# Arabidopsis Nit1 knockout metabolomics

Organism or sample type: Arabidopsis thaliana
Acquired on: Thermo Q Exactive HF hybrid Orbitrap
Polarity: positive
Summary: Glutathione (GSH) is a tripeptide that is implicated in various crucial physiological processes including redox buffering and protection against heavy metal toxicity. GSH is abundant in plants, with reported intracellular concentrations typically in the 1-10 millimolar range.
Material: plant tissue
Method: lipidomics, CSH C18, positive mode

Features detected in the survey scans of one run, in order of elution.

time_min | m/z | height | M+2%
0.15 | 149.023 | 2.8e6 | -
0.16 | 163.133 | 1.4e6 | -
0.25 | 149.023 | 2.7e6 | -
0.30 | 149.024 | 2.5e6 | -
0.34 | 214.102 | 9.4e5 | -
0.38 | 252.109 | 4.4e6 | -
0.38 | 202.126 | 3.7e6 | -
0.38 | 196.046 | 3.0e6 | -
0.38 | 160.076 | 1.9e6 | -
0.38 | 438.056 | 1.7e6 | -
0.38 | 349.088 | 1.5e6 | -
0.38 | 237.069 | 1.3e6 | -
0.38 | 259.148 | 1.0e6 | -
0.38 | 380.079 | 8.7e5 | -
0.38 | 162.041 | 8.3e5 | -
0.38 | 433.113 | 4.2e6 | -
0.38 | 149.023 | 3.9e6 | -
0.38 | 399.122 | 3.4e6 | -
0.38 | 210.061 | 2.5e6 | -
0.38 | 194.085 | 1.9e6 | -
0.38 | 198.097 | 1.7e6 | -
0.38 | 287.055 | 9.6e5 | -
0.38 | 228.107 | 8.9e5 | -
0.38 | 166.053 | 7.8e5 | -
0.38 | 145.050 | 7.4e5 | -
0.38 | 180.069 | 7.2e5 | -
0.39 | 369.119 | 4.1e6 | -
0.39 | 303.084 | 4.1e6 | -
0.39 | 591.148 | 3.9e6 | -
0.39 | 230.990 | 3.8e6 | -
0.39 | 332.134 | 3.8e6 | -
0.39 | 829.233 | 3.7e6 | -
0.39 | 249.037 | 3.5e6 | -
0.39 | 409.111 | 3.3e6 | -
0.39 | 263.017 | 2.8e6 | -
0.39 | 392.074 | 2.5e6 | -
0.39 | 185.032 | 2.1e6 | -
0.39 | 236.168 | 2.1e6 | -
0.39 | 291.084 | 1.9e6 | -
0.39 | 158.081 | 1.9e6 | -
0.39 | 337.072 | 1.7e6 | -
0.39 | 373.128 | 1.6e6 | -
0.39 | 282.155 | 1.6e6 | -
0.39 | 338.064 | 1.5e6 | -
0.39 | 146.060 | 1.5e6 | -
0.39 | 610.214 | 1.5e6 | -
0.39 | 570.219 | 1.5e6 | -
0.39 | 220.118 | 1.4e6 | -
0.39 | 224.077 | 1.4e6 | -
0.39 | 362.064 | 1.4e6 | -
0.39 | 808.303 | 1.4e6 | -
0.39 | 339.085 | 1.3e6 | -
0.39 | 307.079 | 1.3e6 | -
0.39 | 302.135 | 1.2e6 | -
0.39 | 469.111 | 1.2e6 | -
0.39 | 363.069 | 1.1e6 | -
0.39 | 180.087 | 1.1e6 | -
0.39 | 538.229 | 9.7e5 | -
0.39 | 124.039 | 9.7e5 | -
0.39 | 621.158 | 9.2e5 | -
0.39 | 341.064 | 9.0e5 | -
0.39 | 487.193 | 8.6e5 | -
0.39 | 535.181 | 8.4e5 | -
0.39 | 540.245 | 8.4e5 | -
0.39 | 448.182 | 8.4e5 | -
0.39 | 387.129 | 8.1e5 | -
0.39 | 236.114 | 7.9e5 | -
0.39 | 377.075 | 7.8e5 | -
0.39 | 398.167 | 7.8e5 | -
0.39 | 193.126 | 7.8e5 | -
0.39 | 355.118 | 7.8e5 | -
0.39 | 319.079 | 7.8e5 | -
0.39 | 136.062 | 7.7e5 | -
0.39 | 320.134 | 7.6e5 | -
0.39 | 162.076 | 7.5e5 | -
0.39 | 162.055 | 6.9e5 | -
0.39 | 321.096 | 6.8e5 | -
0.39 | 352.150 | 6.8e5 | -
0.39 | 559.159 | 6.7e5 | -
0.39 | 552.208 | 6.5e5 | -
0.39 | 335.074 | 6.2e5 | -
0.39 | 601.153 | 6.2e5 | -
0.39 | 422.166 | 6.2e5 | -
0.39 | 138.055 | 5.7e5 | -
0.39 | 593.186 | 5.3e5 | -
0.39 | 137.060 | 5.3e5 | -
0.39 | 561.159 | 5.2e5 | -
0.39 | 655.180 | 5.2e5 | -
0.39 | 232.041 | 5.0e5 | -
0.39 | 346.150 | 4.8e5 | -
0.39 | 318.155 | 4.6e5 | -
0.39 | 270.155 | 4.3e5 | -
0.39 | 371.146 | 3.6e5 | -
0.39 | 143.082 | 3.8e6 | -
0.39 | 441.137 | 1.9e6 | -
0.39 | 136.079 | 1.6e6 | -
0.39 | 373.080 | 1.6e6 | -
0.39 | 146.093 | 1.4e6 | -
0.39 | 192.142 | 1.1e6 | -
0.39 | 121.065 | 1.1e6 | -
